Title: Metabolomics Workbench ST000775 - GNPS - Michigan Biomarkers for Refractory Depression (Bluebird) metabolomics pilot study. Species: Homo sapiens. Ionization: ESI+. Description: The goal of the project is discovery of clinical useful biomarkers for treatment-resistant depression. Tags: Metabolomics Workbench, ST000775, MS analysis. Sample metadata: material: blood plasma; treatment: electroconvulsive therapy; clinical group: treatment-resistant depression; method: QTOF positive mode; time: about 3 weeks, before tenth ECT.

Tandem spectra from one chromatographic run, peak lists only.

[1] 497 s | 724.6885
724.6908 : 100 | 59.0627 : 10 | 427.0093 : 6 | 609.5557 : 4 | 425.3268 : 4 |
264.2661 : 3 | 195.0405 : 2 | 577.5252 : 1 | 364.2644 : 1

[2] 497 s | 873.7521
815.6976 : 100 | 184.0734 : 17 | 873.7515 : 14

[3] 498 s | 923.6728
923.6620 : 100 | 838.6902 : 63 | 779.6082 : 19 | 865.6681 : 8 | 893.6204 : 6 |
864.5882 : 5 | 815.6858 : 5 | 826.6888 : 4 | 837.6793 : 4 | 655.6186 : 4 |
184.0770 : 3 | 778.6269 : 3

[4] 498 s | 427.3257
427.3280 : 100 | 418.3235 : 25 | 162.9468 : 11 | 264.2693 : 9 | 222.0212 : 5 |
240.0237 : 2 | 366.9787 : 2 | 118.9209 : 2 | 232.9927 : 2 | 295.2021 : 2 |
136.9287 : 2 | 184.0756 : 1 | 376.3858 : 1 | 344.9928 : 1 | 180.9588 : 1 |
217.0206 : 1 | 418.8589 : 1 | 86.0981 : 1

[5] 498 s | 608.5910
590.5878 : 100 | 236.2366 : 26 | 250.2532 : 21 | 608.5994 : 19 | 572.5737 : 7

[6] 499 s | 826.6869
815.6995 : 100 | 826.6755 : 62 | 778.6055 : 30 | 184.0737 : 28 | 654.6155 : 13 |
816.7063 : 10

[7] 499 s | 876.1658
817.7092 : 100 | 184.0735 : 88 | 876.1776 : 82 | 837.6817 : 45 | 846.1582 : 39 |
838.6785 : 29 | 816.6111 : 16 | 778.5916 : 14 | 845.6649 : 14 | 779.6240 : 11 |
816.7120 : 8 | 817.7552 : 7 | 654.6321 : 7 | 185.0760 : 5 | 818.6905 : 5 |
873.8649 : 5 | 816.6434 : 5 | 655.6271 : 5

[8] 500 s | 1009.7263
815.7005 : 100 | 1009.7282 : 25 | 184.0736 : 13

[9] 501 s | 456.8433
427.3277 : 100 | 396.9905 : 97 | 314.9854 : 48 | 418.3232 : 29 | 426.8217 : 25 |
427.8250 : 25 | 456.8441 : 24 | 162.9461 : 20 | 293.0057 : 13 | 232.9846 : 11 |
264.2704 : 11 | 184.0767 : 7 | 239.0002 : 6 | 250.9909 : 6 | 116.9709 : 6 |
217.0183 : 5

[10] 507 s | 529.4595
529.4575 : 100 | 259.1701 : 33 | 221.1152 : 28 | 165.0531 : 24 | 147.0442 : 16 |
335.1285 : 11 | 335.2214 : 9 | 203.1071 : 7 | 277.1827 : 6 | 473.3939 : 6 |
469.3069 : 5 | 195.0373 : 4 | 473.4094 : 4 | 411.0381 : 4 | 335.2466 : 3 |
217.0201 : 3 | 512.4659 : 3 | 469.0601 : 2

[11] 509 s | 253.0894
195.0371 : 100 | 116.9689 : 80 | 59.0636 : 47 | 253.0889 : 11 | 134.9797 : 8

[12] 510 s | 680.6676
680.6661 : 100 | 59.0630 : 19 | 663.4531 : 14 | 604.6023 : 6 | 607.3862 : 6 |
551.3297 : 4 | 495.2646 : 4 | 264.2715 : 2 | 621.0357 : 1 | 662.6436 : 1 |
622.5971 : 1

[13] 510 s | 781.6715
781.6632 : 100 | 721.5863 : 70 | 184.0739 : 8 | 282.2816 : 8 | 630.6320 : 8 |
722.5613 : 7 | 722.4907 : 7 | 764.5195 : 6 | 385.2717 : 5 | 661.5089 : 5 |
720.5919 : 5 | 722.4587 : 5 | 598.4772 : 5 | 644.5907 : 5 | 720.5620 : 4 |
59.0634 : 4 | 722.5222 : 4 | 576.4976 : 4

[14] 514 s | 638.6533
603.5360 : 100 | 638.6465 : 75 | 339.2852 : 31 | 621.3083 : 27 | 509.1772 : 21 |
621.5186 : 17 | 59.0631 : 14 | 565.2618 : 13 | 603.5014 : 11 | 339.3039 : 9 |
621.5593 : 8 | 620.5769 : 7

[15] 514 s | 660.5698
660.5665 : 100 | 642.6139 : 10 | 645.6191 : 8 | 184.0740 : 6 | 645.5886 : 3 |
643.3672 : 3 | 625.4323 : 2

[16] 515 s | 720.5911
720.5844 : 100 | 579.5417 : 43 | 369.3510 : 31 | 432.3497 : 7 | 702.5766 : 5 |
404.3184 : 4 | 685.5349 : 4 | 184.0820 : 3 | 369.3278 : 3 | 703.2614 : 2 |
605.5366 : 2 | 335.2155 : 2 | 432.3729 : 2

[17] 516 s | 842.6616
842.6595 : 100 | 195.0362 : 56 | 184.0751 : 8 | 116.9675 : 4 | 630.6211 : 3

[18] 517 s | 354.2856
354.2863 : 100 | 103.0750 : 47 | 175.1333 : 35 | 163.1338 : 10 | 59.0521 : 10 |
319.2581 : 9 | 233.9861 : 7 | 291.2749 : 5 | 87.0475 : 4 | 293.0036 : 4 |
195.0324 : 4 | 145.1071 : 3 | 337.1883 : 3 | 175.1594 : 3 | 294.0067 : 3 |
101.0976 : 3 | 55.0561 : 2 | 119.0714 : 2

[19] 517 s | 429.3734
429.3723 : 100 | 165.0912 : 24 | 371.0541 : 23 | 195.0355 : 11 | 383.3264 : 6 |
116.9675 : 5 | 205.1223 : 5 | 163.1125 : 4 | 329.0161 : 4 | 191.1055 : 3 |
149.0962 : 2 | 303.2301 : 2 | 219.1402 : 2 | 310.9863 : 2 | 201.1270 : 2 |
331.2771 : 2 | 177.0889 : 2 | 329.0006 : 1

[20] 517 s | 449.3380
59.0622 : 100 | 195.0363 : 34 | 197.0381 : 16 | 373.0486 : 14 | 262.8293 : 12 |
196.0350 : 11 | 255.0892 : 10 | 388.9587 : 7 | 116.9661 : 6 | 255.1774 : 6 |
253.0918 : 6

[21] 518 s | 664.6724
664.6645 : 100 | 646.6351 : 16 | 59.0629 : 13 | 629.5467 : 8 | 606.6156 : 4 |
628.6265 : 3 | 278.2871 : 3 | 279.2889 : 3 | 280.2904 : 1 | 608.3900 : 1 |
646.5710 : 1 | 647.5588 : 1 | 496.2736 : 1 | 588.6069 : 1 | 365.3095 : 1 |
339.2899 : 1 | 280.3021 : 1 | 369.3588 : 1

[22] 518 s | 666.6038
631.5635 : 100 | 666.6092 : 62 | 367.3203 : 25 | 339.2939 : 20 | 369.3470 : 18 |
648.6417 : 16 | 337.2701 : 13 | 59.0625 : 8 | 649.5505 : 6 | 630.6111 : 6 |
649.3856 : 4 | 649.6100 : 4

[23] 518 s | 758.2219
758.2219 : 100 | 281.0513 : 18 | 503.1024 : 15 | 429.0887 : 9 | 341.0178 : 8 |
355.0699 : 6 | 184.0726 : 6 | 415.0344 : 5 | 221.0848 : 4 | 326.9648 : 2 |
207.0342 : 2 | 266.9991 : 1 | 147.0657 : 1 | 359.0312 : 1 | 299.0576 : 1 |
755.7695 : 1 | 295.1085 : 1 | 741.2034 : 1

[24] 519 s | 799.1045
411.0458 : 100 | 217.0175 : 60 | 605.0753 : 30 | 799.1057 : 23 | 587.0489 : 10 |
59.0626 : 7

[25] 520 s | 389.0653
195.0364 : 100 | 116.9681 : 32 | 371.0545 : 23 | 389.0677 : 9 | 134.9779 : 4

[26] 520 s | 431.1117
237.0836 : 100 | 195.0365 : 66 | 116.9676 : 17 | 431.1112 : 7

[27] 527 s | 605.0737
217.0175 : 100 | 411.0484 : 95 | 605.0685 : 15 | 587.0574 : 6

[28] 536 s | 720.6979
579.5339 : 100 | 720.6974 : 89 | 369.3552 : 61 | 184.0744 : 10 | 605.5448 : 10 |
335.2232 : 9 | 685.5928 : 8 | 339.2875 : 7 | 662.6492 : 6 | 195.0384 : 6 |
703.5885 : 6 | 703.4653 : 6 | 652.6770 : 6 | 253.2470 : 4 | 685.6273 : 4

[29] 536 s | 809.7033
749.6112 : 100 | 433.3565 : 8 | 750.5905 : 7 | 432.3521 : 5 | 184.0747 : 4

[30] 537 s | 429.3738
429.3722 : 100 | 165.0902 : 21 | 371.0561 : 12 | 163.1123 : 5 | 195.0362 : 4 |
383.3325 : 4 | 219.1411 : 3 | 191.1065 : 3 | 177.0903 : 3 | 205.1222 : 3 |
401.3377 : 3 | 149.0960 : 2 | 411.3595 : 2 | 289.2212 : 1 | 303.2406 : 1 |
233.1567 : 1 | 275.2150 : 1 | 175.1117 : 1

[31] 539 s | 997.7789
997.7858 : 100 | 429.3736 : 51 | 445.3676 : 32 | 430.3820 : 5 | 503.4204 : 4 |
488.4255 : 3 | 939.7130 : 2 | 307.2960 : 2

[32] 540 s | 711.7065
711.7075 : 100 | 59.0631 : 13 | 632.6310 : 8 | 264.2658 : 6 | 632.6480 : 5 |
650.6604 : 5 | 632.6013 : 4 | 195.0257 : 3 | 650.6218 : 2 | 341.2187 : 2 |
383.3387 : 2 | 369.3622 : 2 | 635.6346 : 1 | 635.6630 : 1 | 265.2730 : 1 |
60.0694 : 1 | 709.4460 : 1 | 653.5302 : 1

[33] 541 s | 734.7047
734.7064 : 100 | 517.4288 : 56 | 635.6490 : 51 | 437.3594 : 39 | 439.3792 : 37 |
674.6492 : 34 | 489.3812 : 28 | 184.0736 : 27 | 463.3723 : 26 | 717.5963 : 25 |
573.4635 : 22 | 601.5115 : 20 | 547.4756 : 18 | 435.3524 : 18 | 634.6564 : 13 |
261.2249 : 12 | 519.4374 : 11 | 617.6505 : 11

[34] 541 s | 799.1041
411.0463 : 100 | 217.0183 : 69 | 605.0762 : 31 | 799.1056 : 17 | 587.0541 : 7

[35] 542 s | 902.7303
902.7201 : 100 | 253.0891 : 23 | 603.5298 : 8 | 843.6130 : 7 | 195.0356 : 6 |
843.6371 : 5 | 708.7108 : 4 | 59.0631 : 3 | 184.0742 : 3 | 629.4758 : 3 |
602.5323 : 2 | 672.6283 : 2 | 885.7219 : 2 | 844.6706 : 1 | 719.6301 : 1 |
575.5038 : 1 | 885.7975 : 1 | 867.7155 : 1

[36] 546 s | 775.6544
775.6458 : 100 | 715.4600 : 43 | 445.2015 : 11 | 658.6624 : 8 | 59.0625 : 7 |
463.2080 : 4 | 184.0737 : 4 | 221.0878 : 3 | 676.6713 : 3 | 757.5468 : 3 |
676.6401 : 3 | 715.4157 : 2 | 766.9589 : 2 | 715.5237 : 2

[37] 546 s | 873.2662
873.2669 : 100 | 195.0348 : 8 | 59.0624 : 8 | 184.0741 : 5 | 815.6921 : 4 |
600.5090 : 1 | 870.4442 : 1 | 599.5220 : 1 | 856.7106 : 1 | 813.5673 : 1 |
814.5176 : 1 | 790.2559 : 1 | 755.7087 : 1 | 855.7134 : 1 | 855.7422 : 1 |
776.5666 : 1

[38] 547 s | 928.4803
928.4799 : 100 | 901.4736 : 17 | 843.4257 : 3 | 870.4077 : 3 | 870.4448 : 3 |
59.0625 : 2 | 869.6134 : 2 | 868.5760 : 1 | 870.7006 : 1 | 817.5241 : 1

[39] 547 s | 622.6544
604.6342 : 100 | 282.3167 : 75 | 268.3026 : 55 | 371.0506 : 25 | 340.3584 : 22 |
605.6186 : 19 | 300.3228 : 15 | 604.6083 : 12 | 354.3674 : 12 | 604.5941 : 11 |
371.0676 : 8 | 338.3360 : 6 | 586.5939 : 6 | 286.3103 : 6 | 254.2860 : 5 |
195.0305 : 5 | 587.5822 : 5 | 560.9402 : 5

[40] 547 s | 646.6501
646.6445 : 100 | 278.2822 : 21 | 264.2700 : 12 | 628.6347 : 6 | 266.2841 : 3 |
296.2981 : 3 | 292.2964 : 3 | 370.3551 : 3 | 616.6444 : 2 | 259.0693 : 2 |
282.2761 : 2 | 369.3483 : 1

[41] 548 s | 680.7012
663.4556 : 100 | 607.3908 : 31 | 680.7048 : 27 | 551.3253 : 25 | 495.2658 : 22 |
369.3512 : 21 | 620.5153 : 10 | 439.2024 : 7 | 621.0381 : 5

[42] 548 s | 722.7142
722.7134 : 100 | 59.0632 : 12 | 646.6550 : 4 | 704.6898 : 2 | 607.5644 : 2 |
705.4969 : 2 | 369.3529 : 1 | 425.3575 : 1 | 623.6377 : 1 | 720.4301 : 1 |
635.6734 : 1 | 264.2700 : 1 | 705.5214 : 1 | 579.3732 : 1 | 522.5392 : 1

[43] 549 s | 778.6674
778.6562 : 100 | 743.6236 : 94 | 619.5099 : 53 | 473.3322 : 24 | 221.0470 : 22 |
761.6289 : 20 | 725.6176 : 14 | 679.5677 : 8 | 237.0455 : 6 | 731.5482 : 6 |
719.4859 : 5 | 760.6360 : 5 | 461.2908 : 4 | 491.3256 : 4 | 713.5679 : 4 |
209.0128 : 4

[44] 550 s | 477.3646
477.3706 : 100 | 195.0359 : 51 | 416.9865 : 44 | 59.0626 : 36 | 460.2864 : 23 |
283.2345 : 14 | 398.9729 : 11

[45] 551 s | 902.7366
902.7417 : 100 | 603.5300 : 10 | 867.7621 : 3 | 184.0742 : 3 | 59.0623 : 2 |
605.4793 : 2 | 867.7177 : 2 | 631.4828 : 2 | 843.6389 : 2 | 575.4971 : 2 |
629.4879 : 1 | 843.6066 : 1 | 237.0879 : 1 | 719.6256 : 1 | 253.0881 : 1 |
708.5412 : 1 | 885.6877 : 1 | 708.5696 : 1

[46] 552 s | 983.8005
429.3719 : 100 | 983.8006 : 82 | 445.3679 : 54 | 503.4251 : 4

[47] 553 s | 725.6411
725.6392 : 100 | 59.0628 : 17 | 666.4778 : 2 | 542.4730 : 2 | 666.5052 : 1 |
666.4554 : 1 | 542.5116 : 1 | 195.0373 : 1 | 708.4858 : 1 | 664.6625 : 1 |
620.2084 : 1

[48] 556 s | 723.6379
723.6336 : 100 | 59.0635 : 14 | 608.5749 : 11 | 664.6517 : 7 | 663.4441 : 4 |
706.4850 : 4 | 706.5157 : 3 | 681.6189 : 2 | 335.2205 : 2 | 665.6234 : 2 |
564.4971 : 2 | 370.3801 : 2 | 665.6456 : 2 | 706.5504 : 2 | 551.3237 : 1 |
663.4797 : 1 | 423.3506 : 1 | 688.6473 : 1

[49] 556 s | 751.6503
751.6447 : 100 | 577.4562 : 19 | 257.1158 : 9 | 59.0631 : 7 | 633.5206 : 6 |
311.1627 : 5 | 633.5503 : 5 | 733.5185 : 4 | 521.3884 : 4 | 328.2686 : 3 |
709.5756 : 2 | 313.1821 : 2 | 506.3807 : 2 | 693.5818 : 2 | 710.3521 : 2 |
691.5206 : 2 | 299.1669 : 1 | 566.5565 : 1

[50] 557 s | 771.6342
711.5598 : 100 | 640.6286 : 64 | 352.2173 : 50 | 431.2803 : 36 | 753.5698 : 35 |
114.0900 : 22 | 360.3499 : 10 | 370.2256 : 9 | 611.8798 : 9 | 184.0761 : 8 |
754.5956 : 6 | 468.6511 : 6 | 709.5558 : 5

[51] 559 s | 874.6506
680.6202 : 100 | 874.6485 : 81 | 217.0180 : 50

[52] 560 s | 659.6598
641.6307 : 100 | 361.3586 : 9 | 360.3518 : 7

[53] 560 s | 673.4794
638.6162 : 100 | 358.3342 : 16 | 673.4830 : 9

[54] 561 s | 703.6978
703.6880 : 100 | 184.0744 : 41 | 343.2610 : 5 | 685.5785 : 4 | 685.5397 : 3 |
643.6923 : 3 | 422.3305 : 2 | 335.2166 : 2 | 125.0000 : 2 | 509.3131 : 2

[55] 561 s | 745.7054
745.7025 : 100 | 88.0770 : 26 | 685.6253 : 2 | 184.0718 : 2 | 551.3516 : 2 |
692.5247 : 2 | 630.5989 : 2 | 604.5344 : 2 | 59.0645 : 2 | 710.4874 : 1 |
687.6005 : 1 | 663.5585 : 1

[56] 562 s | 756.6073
756.5980 : 100 | 696.5826 : 36 | 337.2397 : 20 | 355.2539 : 4 | 184.0748 : 2 |
360.3640 : 2 | 397.2888 : 2

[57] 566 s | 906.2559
906.2601 : 100 | 429.0879 : 18 | 355.0724 : 14 | 341.0175 : 6 | 281.0515 : 4 |
221.0838 : 4 | 503.1085 : 2 | 59.0634 : 1 | 266.9943 : 1 | 415.0525 : 1 |
184.0771 : 1 | 577.5093 : 1 | 475.0026 : 1 | 577.1329 : 1 | 369.1201 : 1 |
295.0933 : 1 | 400.9797 : 1 | 415.0239 : 1

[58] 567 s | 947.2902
947.2856 : 100 | 59.0635 : 4 | 636.5002 : 3 | 887.3725 : 2 | 887.5200 : 2 |
635.4966 : 2 | 862.5318 : 1 | 745.5040 : 1 | 862.6004 : 1 | 597.4930 : 1 |
862.3059 : 1 | 468.3543 : 1 | 793.6211 : 1 | 100.1117 : 1 | 930.7446 : 1 |
889.6124 : 1 | 865.5436 : 1 | 787.5715 : 1

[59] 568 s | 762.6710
762.6713 : 100 | 575.5022 : 11 | 603.5330 : 11 | 463.3779 : 7 | 100.1128 : 6 |
465.3969 : 5 | 489.3955 : 5 | 184.0732 : 3 | 491.4076 : 2 | 369.3489 : 2 |
467.3978 : 2 | 295.2264 : 2 | 547.4670 : 2 | 573.4766 : 1 | 680.6171 : 1 |
517.4277 : 1 | 744.7278 : 1 | 663.5845 : 1

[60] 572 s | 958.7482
647.5032 : 100 | 649.5185 : 79 | 941.7167 : 27 | 941.7542 : 13 | 851.4834 : 13 |
623.5006 : 12 | 821.4855 : 11 | 923.6816 : 11 | 430.3947 : 11 | 605.5635 : 9 |
195.0372 : 9 | 639.4940 : 8 | 59.0616 : 6 | 599.5092 : 6 | 821.4518 : 6 |
237.0809 : 5 | 613.5030 : 5 | 238.0909 : 5
